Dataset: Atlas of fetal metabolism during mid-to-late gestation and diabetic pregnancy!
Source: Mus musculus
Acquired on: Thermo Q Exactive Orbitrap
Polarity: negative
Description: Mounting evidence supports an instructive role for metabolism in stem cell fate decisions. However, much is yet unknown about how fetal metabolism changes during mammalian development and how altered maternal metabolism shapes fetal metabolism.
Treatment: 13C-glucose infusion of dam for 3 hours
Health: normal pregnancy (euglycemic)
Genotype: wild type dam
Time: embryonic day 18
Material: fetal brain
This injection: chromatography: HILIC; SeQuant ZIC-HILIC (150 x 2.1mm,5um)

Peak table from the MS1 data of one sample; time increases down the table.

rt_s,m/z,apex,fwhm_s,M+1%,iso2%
1105,794.7241,2.9e4,21,-,-
1105,253.9255,2.8e4,38,-,-
1105,84.9890,2.7e4,28,-,-
1105,204.9690,2.3e4,14,-,-
1105,789.7328,2.2e4,17,-,-
1105,140.9949,1.8e4,14,-,-
1105,237.1328,1.8e4,448,-,-
1105,168.9712,1.8e4,14,-,-
1105,140.9580,1.6e4,21,-,-
1105,158.0804,1.5e4,35,-,-
1105,169.1215,1.4e4,559,-,-
1109,840.6942,1.4e5,14,-,-
1109,673.7611,1.1e5,18,-,-
1109,620.7797,1.0e5,14,-,-
1109,946.6582,9.3e4,14,-,-
1109,182.9869,8.4e4,90,-,-
1109,693.7569,8.4e4,14,-,-
1109,734.7305,8.1e4,18,-,-
1109,746.7430,7.6e4,17,-,-
1109,567.7978,7.5e4,14,-,-
1109,640.7747,7.2e4,14,-,-
1109,726.7440,7.2e4,14,-,-
1109,587.7934,6.0e4,14,-,-
1109,662.7697,5.7e4,28,-,-
1109,779.7254,5.7e4,14,-,-
1109,122.9501,5.1e4,31,-,-
1109,852.7082,4.8e4,21,-,-
1109,122.9613,4.8e4,28,-,-
1109,461.8346,4.5e4,14,-,-
1109,832.7065,4.3e4,14,-,-
1109,81.9893,3.5e4,35,-,-
1109,143.0307,3.3e4,35,-,-
1109,768.7325,2.9e4,28,-,-
1109,100.9899,2.8e4,28,-,-
1109,99.0047,2.2e4,45,-,-
1109,144.9546,1.5e4,21,-,-
1112,456.8318,1.8e5,14,-,-
1112,628.7667,1.7e5,14,-,-
1112,522.8028,1.6e5,14,-,-
1112,562.7954,9.5e4,10,-,-
1112,500.8217,6.1e4,14,-,-
1112,100.9971,3.6e4,24,-,-
1112,182.9956,2.4e4,97,-,-
1116,288.8940,1.3e5,21,-,-
1116,472.8054,1.2e5,14,-,-
1116,246.9024,4.5e4,21,-,-
1116,328.8863,3.8e4,14,-,-
1119,178.9322,8.7e4,28,-,-
1119,570.7242,7.0e4,14,-,-
1119,222.9221,6.9e4,34,-,-
1119,187.9325,6.1e4,24,-,-
1119,328.8472,4.7e4,14,-,-
1119,266.9121,2.4e4,17,-,-
1119,184.9333,2.2e4,52,-,-
1119,169.0855,1.5e4,497,-,-
1122,262.8764,8.5e4,31,-,-
1122,564.7164,6.9e4,14,-,-
1122,116.9518,6.9e4,34,-,-
1122,426.8054,6.4e4,14,-,-
1122,466.7584,5.1e4,10,-,-
1122,158.9484,4.9e4,35,-,-
1122,216.9294,4.4e4,38,-,-
1122,384.8136,4.0e4,14,-,-
1122,306.8656,2.9e4,21,-,-
1122,269.8786,2.3e4,21,-,-
1126,398.7895,1.5e5,27,-,-
1126,480.7347,1.5e5,31,-,-
1126,442.7796,1.0e5,24,-,-
1126,404.8234,8.7e4,27,-,-
1126,344.8213,7.7e4,24,-,-
1126,580.6909,7.4e4,42,-,-
1126,482.7329,6.0e4,24,-,-
1126,542.7346,5.8e4,14,-,-
1126,680.6459,4.8e4,45,-,-
1126,400.7873,4.8e4,27,-,-
1126,72.9608,4.5e4,14,-,-
1126,520.7258,4.2e4,17,-,-
1126,504.7789,4.0e4,34,-,-
1126,138.9214,3.1e4,34,-,-
1126,536.6997,3.0e4,45,-,-
1126,444.7773,2.8e4,31,-,-
1126,160.9682,2.3e4,14,-,-
1126,180.9503,2.2e4,24,-,-
1126,131.0696,1.5e4,28,-,-
1126,166.0209,1.4e4,21,-,-
1129,160.9247,6.4e4,28,-,-
1129,160.9396,5.5e4,31,-,-
1129,618.6457,4.5e4,48,-,-
1129,284.8839,3.6e4,31,-,-
1129,582.6883,3.5e4,38,-,-
1129,642.6901,3.4e4,28,-,-
1129,360.8338,2.9e4,27,-,-
1129,718.6006,2.8e4,45,-,-
1129,682.6447,1.7e4,17,-,-
1133,116.9530,1.8e5,20,-,-
1133,238.8961,1.1e5,31,-,-
1133,285.8524,6.3e4,31,-,-
1133,203.9066,5.6e4,31,-,-
1133,244.9301,5.4e4,38,-,-
1133,198.8719,4.7e4,24,-,-
1133,116.9647,4.2e4,42,-,-
1133,236.8200,3.4e4,27,-,-
1133,560.7068,3.3e4,48,-,-
1133,154.8926,3.2e4,27,-,-
1133,130.9734,3.0e4,41,-,-
1133,163.9350,2.9e4,27,-,-
1133,179.9277,2.3e4,24,-,-
1133,158.9098,2.1e4,24,-,-
1133,544.7325,1.7e4,21,-,-
1133,139.9554,1.7e4,21,-,-
1133,95.9736,1.7e4,24,-,-
1133,125.0338,1.2e4,27,-,-
1136,116.9709,1.9e5,21,-,-
1136,458.7535,1.9e5,45,-,-
1136,414.7635,1.7e5,48,-,-
1136,536.7266,1.7e5,52,-,-
1136,496.7087,1.4e5,62,-,-
1136,116.9248,1.2e5,17,-,-
1136,256.8684,1.1e5,24,-,-
1136,520.7527,1.0e5,52,-,-
1136,422.7952,9.8e4,21,-,-
1136,360.8600,9.7e4,24,-,-
1136,558.7087,9.3e4,52,-,-
1136,161.9556,9.1e4,31,-,-
1136,172.9154,8.9e4,97,-,-
1136,498.7070,8.3e4,42,-,-
1136,382.8418,7.9e4,28,-,-
1136,174.9223,7.5e4,24,-,-
1136,301.8263,7.1e4,27,-,-
1136,160.9407,7.0e4,34,-,-
1136,658.6647,6.4e4,58,-,-
1136,266.0093,6.1e4,90,-,-
1136,460.7515,6.1e4,48,-,-
1136,160.9420,6.0e4,34,-,-
1136,598.6628,6.0e4,38,-,-
1136,416.7614,5.7e4,45,-,-
1136,620.7087,5.6e4,55,-,-
1136,202.9162,5.1e4,38,-,-
1136,198.8940,4.9e4,27,-,-
1136,72.9621,4.7e4,28,-,-
1136,340.8113,4.5e4,21,-,-
1136,202.8997,4.5e4,24,-,-
1136,236.8471,4.4e4,17,-,-
1136,660.6627,4.3e4,45,-,-
1136,238.8834,4.2e4,31,-,-
1136,376.8078,4.1e4,24,-,-
1136,97.9632,4.0e4,27,-,-
1136,179.9089,3.9e4,27,-,-
1136,392.7819,3.9e4,24,-,-
1136,577.6859,3.8e4,31,-,-
1136,522.7508,3.5e4,45,-,-
1136,236.9019,3.5e4,21,-,-
1136,734.5748,3.4e4,52,-,-
1136,116.9466,3.4e4,24,-,-
1136,134.9237,3.4e4,38,-,-
1136,198.8958,3.3e4,24,-,-
1136,508.7301,3.1e4,41,-,-
1136,182.9086,3.0e4,24,-,-
1136,114.9785,2.8e4,38,-,-
1136,138.9897,2.7e4,24,-,-
1136,182.8982,2.6e4,27,-,-
1136,609.6851,2.5e4,31,-,-
1136,210.8803,2.5e4,28,-,-
1136,160.9755,2.3e4,31,-,-
1136,669.6545,2.3e4,42,-,-
1136,509.7289,2.2e4,38,-,-
1136,780.6010,2.2e4,52,-,-
1136,874.4837,2.1e4,34,-,-
1136,198.9158,2.1e4,17,-,-
1136,224.8817,2.0e4,17,-,-
1136,720.6641,2.0e4,48,-,-
1136,362.8578,1.9e4,14,-,-
1136,144.9526,1.9e4,35,-,-
1136,240.8617,1.7e4,21,-,-
1136,756.5566,1.6e4,58,-,-
1136,772.5303,1.6e4,38,-,-
1136,160.9193,1.5e4,21,-,-
1139,141.9718,1.9e5,31,-,-
1139,177.9296,1.9e5,27,-,-
1139,474.7270,1.7e5,48,-,-
1139,115.9738,1.6e5,31,-,-
1139,97.9821,1.4e5,34,-,-
1139,242.8935,1.4e5,24,-,-
1139,430.7371,1.1e5,52,-,-
1139,376.7691,1.1e5,55,-,-
1139,240.8558,1.1e5,21,-,-
1139,512.6821,1.0e5,52,-,-
1139,134.9683,1.0e5,34,-,-
1139,156.9377,9.2e4,94,-,-
1139,596.6647,8.6e4,55,-,-
1139,400.8133,7.2e4,27,-,-
1139,574.6825,7.2e4,52,41,51
1139,232.9036,7.0e4,76,-,-
1139,636.6827,6.8e4,55,-,-
1139,476.7252,6.7e4,58,-,-
1139,538.7248,6.7e4,52,-,-
1139,159.0047,6.1e4,38,-,-
1139,98.9469,5.9e4,27,-,-
1139,674.6382,5.5e4,52,-,-
1139,100.9629,5.1e4,41,-,-
1139,498.7714,5.0e4,35,-,-
1139,696.6197,4.9e4,45,34,60
1139,159.9635,4.4e4,27,-,-
1139,634.6195,4.3e4,52,-,-
1139,196.9242,4.3e4,27,-,-
1139,432.7353,4.0e4,58,-,-
1139,676.6363,3.6e4,48,-,-
1139,219.8805,3.5e4,21,-,-
1139,638.6810,3.4e4,55,-,-
1139,401.7818,3.4e4,24,-,-
1139,566.6947,3.3e4,31,-,-
1139,598.7269,3.2e4,42,-,-
1139,796.5761,3.1e4,38,-,-
1139,222.0191,3.0e4,59,-,-
1139,758.6192,2.9e4,42,-,-
1139,622.7071,2.8e4,45,-,-
1139,280.8481,2.7e4,24,-,-
1139,628.6628,2.6e4,35,-,-
1139,340.8279,2.6e4,28,-,-
1139,296.8219,2.6e4,24,-,-
1139,440.7678,2.6e4,24,-,-
1139,182.9782,2.6e4,35,-,-
1139,141.9530,2.4e4,34,-,-
1139,115.0148,2.4e4,38,-,-
1139,303.8241,2.4e4,17,-,-
1139,244.8916,2.3e4,14,-,-
1139,74.9723,2.3e4,34,-,-
1139,354.8261,2.2e4,21,-,-
1139,818.5564,2.2e4,45,-,-
1139,635.6507,2.2e4,28,56,-
1139,240.8942,2.2e4,17,-,-
1139,213.1843,2.1e4,42,-,-
1139,341.8183,2.1e4,38,-,-
1139,190.8902,1.9e4,73,-,-
1139,856.5110,1.7e4,48,-,-
1139,686.6270,1.7e4,28,-,-
1143,116.9723,1.8e5,38,-,-
1143,116.9424,1.2e5,34,-,-
1143,116.9235,9.8e4,20,-,-
1143,194.9474,7.7e4,76,-,-
1143,72.9748,6.2e4,24,-,-
1143,118.9999,3.9e4,31,-,-
1143,72.9846,3.5e4,31,-,-
1143,72.9512,3.1e4,27,-,-
1143,116.9262,2.7e4,41,-,-
1143,678.6383,2.6e4,28,-,-
1143,636.6178,2.4e4,38,-,-
1143,357.7925,2.3e4,28,-,-
1143,834.5313,2.2e4,45,-,-
1143,627.6639,2.1e4,31,-,-
1143,836.5288,2.0e4,41,-,-
1143,798.5736,2.0e4,21,-,-
1143,714.5913,1.7e4,31,-,-
1143,497.7396,1.6e4,45,-,-
1147,116.9921,8.6e4,27,-,-
1147,612.6382,5.3e4,52,-,-
1147,150.9576,4.3e4,72,-,-
1147,567.6944,3.6e4,31,-,-
1147,614.6356,3.3e4,48,-,-
1147,72.9657,3.0e4,24,-,-
1147,176.9368,2.7e4,62,-,-
1147,578.6836,2.7e4,45,-,-
1147,552.6741,2.0e4,52,-,-
1150,116.9748,5.4e4,21,-,-
1150,182.9352,5.2e4,108,-,-
1150,514.6802,4.4e4,58,-,-
1150,712.5931,2.6e4,48,-,-
1150,677.6407,2.4e4,24,-,-
1150,569.6984,2.3e4,38,-,-
1150,736.5725,2.1e4,45,-,-
1150,636.6512,2.0e4,24,-,-
1150,540.7236,1.9e4,24,-,-
1150,774.5926,1.5e4,45,-,-
1153,517.7165,2.7e4,52,-,-
1153,516.7178,2.6e4,42,-,-
1153,667.6498,2.1e4,34,-,-
1153,158.9355,1.9e4,83,-,-
1153,616.6731,1.8e4,34,-,-
1157,617.6716,2.0e4,28,-,-
1157,184.9508,1.8e4,62,-,-
1157,184.9885,1.5e4,17,-,-
1157,619.6770,1.3e4,17,-,-
1160,666.6497,1.6e4,24,-,-
1160,251.1638,1.3e4,49,-,-
1164,620.6723,1.2e4,24,-,-
1164,462.7504,1.1e4,24,-,-
1167,182.9546,5.9e4,69,-,-
1167,396.7940,1.9e4,48,-,-
1167,178.9016,1.7e4,195,-,-
1167,534.7073,1.3e4,31,-,-
1171,664.6708,1.1e4,35,-,-
1174,682.6449,1.2e4,34,-,-
1174,316.8471,9.1e3,24,-,-
1174,730.6080,9.0e3,21,-,-
1178,182.9542,5.6e4,108,-,-
1178,514.7070,1.4e4,35,-,-
1178,518.7322,1.2e4,31,-,-
1178,458.7975,1.1e4,42,-,-
1178,221.1167,8.5e3,48,-,-
1181,272.8363,1.7e4,38,-,-
1181,470.7588,1.6e4,21,-,-
1181,306.0749,1.4e4,191,-,-
1181,166.0600,9.4e3,38,-,-
1184,392.7720,1.6e4,31,-,-
1184,370.8028,1.4e4,38,-,-
1184,496.7516,1.1e4,38,-,-
1184,436.7860,9.3e3,24,-,-
1184,394.8062,9.1e3,24,-,-
1184,296.8476,9.0e3,24,-,-
1188,314.8492,3.8e4,72,-,-
1188,182.9375,3.5e4,10,-,-
1188,294.8499,3.0e4,42,-,-
1188,380.8205,2.2e4,42,-,-
1188,336.8071,2.1e4,42,-,-
1188,498.7352,2.0e4,69,-,-
1188,365.9647,1.7e4,73,-,-
1188,403.9205,1.5e4,42,-,-
1188,161.9429,1.1e4,21,-,-
1188,348.8371,1.0e4,24,-,-
1188,354.8171,1.0e4,14,-,-
1188,269.0532,9.7e3,38,-,-
1188,362.8194,8.9e3,17,-,-
1188,270.8473,8.7e3,17,-,-
1191,254.8614,4.3e4,49,-,-
1191,376.7970,2.5e4,41,-,-
1191,442.7671,1.8e4,28,-,-
1191,256.8944,1.6e4,55,-,-
1191,324.8541,1.5e4,31,-,-
1191,482.7596,1.4e4,24,-,-
1191,157.9386,1.0e4,28,-,-
1191,425.9024,9.1e3,21,-,-
1195,298.8750,4.3e4,28,-,-
1195,360.8229,2.9e4,35,-,-
1195,266.8915,1.4e4,38,-,-
1195,426.8064,1.2e4,24,-,-
1195,280.8739,1.2e4,21,-,-
1195,338.8431,1.2e4,24,-,-
1195,466.7582,1.0e4,18,-,-
1198,326.8497,6.9e4,32,-,-
1198,278.8760,4.1e4,28,-,-
1198,448.7874,2.1e4,24,-,-
1198,320.8321,2.1e4,35,-,-
1198,426.7934,2.0e4,24,-,-
1198,364.8466,1.7e4,21,-,-
1198,343.9571,1.6e4,25,-,-
1198,332.8635,1.4e4,32,-,-
1198,409.9286,1.1e4,28,-,-
1198,387.9471,1.1e4,21,-,-
1198,172.1405,8.9e3,66,-,-
1198,480.7791,8.3e3,38,-,-
1198,408.8051,8.2e3,18,-,-
1202,216.9295,5.5e4,39,-,-
1202,210.9246,5.0e4,35,-,-
1202,344.8489,3.3e4,35,-,-
1202,222.9093,3.0e4,32,-,-
1202,250.9173,2.6e4,42,-,-
1202,366.8420,2.5e4,28,-,-
1202,174.9164,1.7e4,52,-,-
1202,178.9323,1.4e4,25,-,-
1202,306.0014,1.4e4,49,-,-
1202,256.8621,1.4e4,24,-,-
1202,196.9305,1.4e4,35,-,-
1202,328.8476,1.3e4,25,-,-
1202,466.7859,1.1e4,14,-,-
1202,388.8513,1.1e4,173,-,-
1202,316.8787,9.1e3,101,-,-
1202,222.9222,9.1e3,25,-,-
1205,244.9044,1.2e5,42,-,-
1205,238.8876,4.9e4,56,-,-
1205,262.9022,4.1e4,35,-,-
1205,270.8917,3.9e4,49,-,-
1205,282.9016,3.4e4,32,-,-
1205,78.9574,1.8e4,245,-,-
1205,192.9141,1.6e4,28,-,-
1205,432.8133,1.5e4,21,-,-
1205,240.9204,1.4e4,52,-,-
1205,292.8734,1.2e4,56,-,-
1205,349.9910,1.1e4,35,-,-
1205,187.9326,1.0e4,49,-,-
1205,348.8719,8.4e3,59,-,-
1209,288.8938,2.8e4,115,-,-
1209,327.9832,2.0e4,42,-,-
1209,287.9912,1.6e4,46,-,-
1209,392.8317,1.4e4,91,-,-
1209,330.8581,1.4e4,31,-,-
1209,410.8202,1.2e4,56,-,-
1209,442.8264,8.4e3,45,-,-
1212,310.8759,4.8e4,56,-,-
1212,123.9447,2.5e4,35,-,-
1212,143.9138,2.1e4,35,-,-
1212,304.8588,1.6e4,35,-,-
1212,240.8883,1.4e4,56,-,-
1212,310.8838,1.0e4,49,-,-
1212,184.8924,9.4e3,60,-,-
1212,394.8466,8.4e3,91,-,-
1212,352.8389,8.4e3,52,-,-
1216,183.0265,2.2e4,25,-,-
1216,370.8503,1.7e4,60,-,-
1216,393.9545,1.2e4,63,-,-
1216,322.8695,1.2e4,45,-,-
